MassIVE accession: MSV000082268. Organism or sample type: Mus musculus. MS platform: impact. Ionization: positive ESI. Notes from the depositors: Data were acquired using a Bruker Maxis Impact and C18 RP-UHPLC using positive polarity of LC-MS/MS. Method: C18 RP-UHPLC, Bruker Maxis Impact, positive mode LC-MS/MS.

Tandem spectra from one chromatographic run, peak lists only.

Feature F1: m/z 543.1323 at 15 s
180.9033 3
201.9321 24
203.0505 3
243.9419 2
363.9855 7
365.1049 100
366.1059 10
367.1110 2
541.1780 4
543.1312 66

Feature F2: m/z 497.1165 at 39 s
130.0488 11
136.0604 100
137.0625 5
177.0312 13
184.0959 5
261.1259 10
293.0956 8
348.0697 14
428.0375 7
437.1518 15

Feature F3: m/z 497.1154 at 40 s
130.0490 7
136.0603 100
177.0318 19
184.0952 5
231.0436 7
261.1258 9
293.0982 9
348.0706 14
428.0383 11
437.1521 12

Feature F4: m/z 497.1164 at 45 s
130.0486 6
136.0608 100
137.0618 7
177.0324 15
231.0428 4
261.1251 7
293.0971 8
348.0697 14
428.0354 6
437.1526 15

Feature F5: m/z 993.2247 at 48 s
306.0749 11
348.0700 12
419.1025 9
437.1507 21
464.1254 37
566.1952 100
567.1968 28
568.1957 14
646.1611 24
993.2245 43

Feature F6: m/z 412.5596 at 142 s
136.0604 100
137.0622 7
154.9393 4
172.9556 4
317.0563 4
335.0673 7
341.0526 6
359.0637 5
397.0215 15
411.0346 4

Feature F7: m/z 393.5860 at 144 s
136.0603 100
137.0618 8
172.0858 4
178.0711 6
198.0665 3
216.0756 6
232.0821 5
243.0870 16
341.1251 12
359.1351 8

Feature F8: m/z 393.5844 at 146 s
136.0606 100
137.0618 5
172.0865 5
178.0722 6
216.0776 6
229.0843 4
232.0795 6
243.0877 18
341.1228 13
359.1372 5

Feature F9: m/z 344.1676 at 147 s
104.0523 20
110.0706 100
136.0609 19
146.0636 9
156.0760 45
159.1105 9
247.1272 6
266.1216 8
275.1258 10
290.1239 11

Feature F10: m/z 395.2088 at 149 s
129.1007 28
136.0606 100
178.0702 6
216.0740 7
224.1119 5
232.0793 7
243.0863 13
244.0863 5
341.1213 16
359.1357 6

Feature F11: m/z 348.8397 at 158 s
70.0646 8
110.0699 100
136.0610 34
156.0744 7
170.0914 18
202.1070 8
290.1282 8

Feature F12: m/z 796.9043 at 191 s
129.0998 16
212.1011 14
294.1785 14
388.1454 14
459.1816 17
505.2753 34
506.2770 13
673.3656 20
700.3601 12
796.9056 100

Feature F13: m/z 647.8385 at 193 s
72.0812 12
136.0732 10
142.0871 11
200.1035 13
211.1409 16
316.1637 13
519.7900 10
520.2868 11
533.2719 13
647.8398 100

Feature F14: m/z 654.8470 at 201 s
114.0887 15
142.0843 14
159.1103 4
257.1130 11
326.1312 7
526.7936 13
527.2959 7
527.7950 5
653.3328 4
654.8472 100

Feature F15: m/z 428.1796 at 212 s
86.0949 4
281.1287 4
371.2027 4
398.1697 4
410.1679 16
412.1708 6
428.1793 100

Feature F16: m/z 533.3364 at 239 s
126.0197 71
133.0836 30
148.0013 39
337.2491 67
338.2548 22
355.2591 25
462.2631 100
463.2693 30
480.2718 49
481.2754 23

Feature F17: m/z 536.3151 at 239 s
126.0198 32
148.0009 100
337.2485 22
462.2629 32
463.2676 15
480.2764 14
484.2440 17
502.2540 30
518.2223 13
520.2627 15

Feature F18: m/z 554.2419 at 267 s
147.9989 2
395.2533 1
484.2440 2
500.2133 1
502.2572 2
518.2142 2
536.2318 11
537.2346 2
538.2742 1
554.2410 100

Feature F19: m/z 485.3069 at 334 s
483.2919 14
485.3062 100

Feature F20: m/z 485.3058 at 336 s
482.2673 6
483.2884 18
485.3039 100

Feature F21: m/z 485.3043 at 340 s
251.1352 3
482.2804 4
483.2857 21
485.3043 100

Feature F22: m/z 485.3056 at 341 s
482.2744 3
483.2887 12
485.3049 100

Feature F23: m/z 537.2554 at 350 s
107.0833 4
119.0832 75
120.0871 12
123.0531 100
124.0556 8
129.0521 4
135.0776 39
136.0817 5
147.0621 6
415.2075 5

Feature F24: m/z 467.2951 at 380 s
419.1706 3
465.2781 15
467.2943 100

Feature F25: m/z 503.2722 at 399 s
195.0005 6
339.2874 14
459.2439 37
467.2919 100
468.2964 23
503.2683 9

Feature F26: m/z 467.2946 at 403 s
419.1808 4
467.2952 100

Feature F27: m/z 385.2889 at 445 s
324.3225 14
355.2143 5
385.2909 100

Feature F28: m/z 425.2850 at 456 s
221.0312 5
311.2931 11
331.2130 7
337.1985 11
339.2163 15
355.2147 16
357.2277 7
365.1818 7
425.2842 100

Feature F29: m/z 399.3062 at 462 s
337.2023 6
343.2177 7
355.2144 11
379.3116 6
399.3061 100

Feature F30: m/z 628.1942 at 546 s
223.0626 58
225.0428 25
281.0500 15
285.0090 41
299.0585 54
355.0687 100
356.0687 41
357.0686 20
359.0270 28
371.0984 21

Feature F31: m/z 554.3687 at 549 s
550.6255 25
551.3309 14
551.6296 100
552.3300 6
552.6299 27
554.3693 46

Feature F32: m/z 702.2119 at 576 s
223.0615 52
225.0404 19
285.0084 36
299.0602 57
355.0688 100
356.0690 31
359.0265 43
360.0261 20
371.1006 28
429.0872 20
